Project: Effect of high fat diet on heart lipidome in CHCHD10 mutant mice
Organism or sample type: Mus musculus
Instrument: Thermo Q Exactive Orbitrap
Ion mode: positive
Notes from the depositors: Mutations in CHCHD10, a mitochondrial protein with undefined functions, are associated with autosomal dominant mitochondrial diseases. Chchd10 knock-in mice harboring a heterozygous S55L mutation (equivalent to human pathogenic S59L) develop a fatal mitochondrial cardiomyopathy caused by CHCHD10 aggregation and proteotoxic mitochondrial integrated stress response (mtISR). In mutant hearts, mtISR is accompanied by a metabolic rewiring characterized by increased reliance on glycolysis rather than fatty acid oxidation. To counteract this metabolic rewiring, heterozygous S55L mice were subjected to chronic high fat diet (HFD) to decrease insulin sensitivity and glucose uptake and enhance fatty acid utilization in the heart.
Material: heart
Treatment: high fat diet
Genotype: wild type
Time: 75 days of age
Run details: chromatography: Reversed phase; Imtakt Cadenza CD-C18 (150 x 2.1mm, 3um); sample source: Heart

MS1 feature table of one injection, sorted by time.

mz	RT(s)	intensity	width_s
1026.994	1524	5.7e5	6
632.529	1524	5.6e5	132
1056.987	1524	5.0e5	15
736.062	1524	3.5e5	138
643.602	1524	3.0e5	11
858.827	1525	1.8e6	8
673.589	1525	3.1e5	7
832.811	1526	2.4e6	10
806.796	1526	1.3e6	8
1018.916	1526	7.6e5	19
1012.925	1527	4.6e6	11
895.809	1527	2.5e6	11
921.824	1527	1.6e6	10
619.603	1527	1.0e6	11
1071.000	1527	6.9e5	11
899.842	1527	5.7e5	8
974.950	1527	5.4e5	8
874.829	1527	5.2e5	8
873.827	1527	5.2e5	8
837.768	1527	4.5e5	11
1017.880	1527	4.4e5	11
1057.992	1527	4.0e5	11
1025.924	1527	3.7e5	13
645.618	1527	3.5e5	11
1000.968	1527	2.9e5	6
591.571	1528	5.3e6	8
869.793	1528	4.3e6	8
991.865	1528	2.3e6	11
1044.987	1528	1.3e6	10
847.811	1528	1.1e6	7
948.932	1528	9.9e5	7
617.587	1528	9.5e5	10
1030.972	1528	9.2e5	11
885.768	1528	5.9e5	7
661.613	1528	3.6e5	6
1007.840	1528	3.5e5	11
780.781	1528	3.3e5	11
1069.030	1528	3.2e5	8
1095.043	1528	3.1e5	8
954.769	1528	2.9e5	7
838.822	1530	5.5e6	7
565.555	1530	4.5e6	8
965.849	1530	4.5e6	10
764.574	1530	1.2e6	163
593.586	1530	9.6e5	11
537.523	1530	6.8e5	11
981.824	1530	6.4e5	8
737.058	1530	6.0e5	140
821.792	1530	5.7e5	7
1005.961	1530	5.0e5	10
997.853	1530	3.5e5	19
906.885	1530	3.5e5	6
1050.829	1530	3.4e5	8
922.916	1530	3.0e5	6
939.833	1531	3.1e6	10
843.777	1531	1.5e6	8
884.843	1531	7.7e5	23
1024.919	1531	5.1e5	23
1018.971	1532	8.9e5	10
955.808	1532	3.7e5	8
968.900	1533	4.7e6	15
1020.931	1533	8.2e5	15
913.817	1533	7.9e5	7
872.839	1533	4.1e5	13
1064.954	1533	3.8e5	13
607.566	1533	3.5e5	8
912.854	1534	9.9e5	7
846.828	1534	5.8e5	13
948.843	1534	4.5e5	18
820.811	1536	4.9e5	10
999.870	1536	4.6e5	13
994.915	1537	2.7e6	15
1038.939	1537	1.1e6	17
973.854	1537	7.5e5	15
1000.924	1538	1.6e6	12
515.426	1538	3.8e5	123
664.946	1538	3.1e5	140
974.909	1539	3.8e6	10
948.894	1539	2.7e6	11
923.883	1539	6.8e5	13
1178.097	1539	3.3e5	9
618.513	1539	3.2e5	128
735.063	1539	3.0e5	128
970.914	1542	2.0e6	15
529.440	1542	3.4e5	125
645.618	1543	7.5e5	11
886.860	1543	6.4e5	11
975.869	1543	3.3e5	23
944.900	1544	4.4e6	12
860.843	1544	1.8e6	11
949.855	1544	8.5e5	12
1040.953	1544	6.4e5	17
865.799	1544	3.7e5	11
901.858	1544	3.1e5	10
918.884	1545	7.0e6	11
1014.941	1545	3.2e6	12
834.827	1545	2.1e6	9
923.840	1545	1.7e6	11
839.782	1545	4.8e5	10
1002.981	1545	3.4e5	9
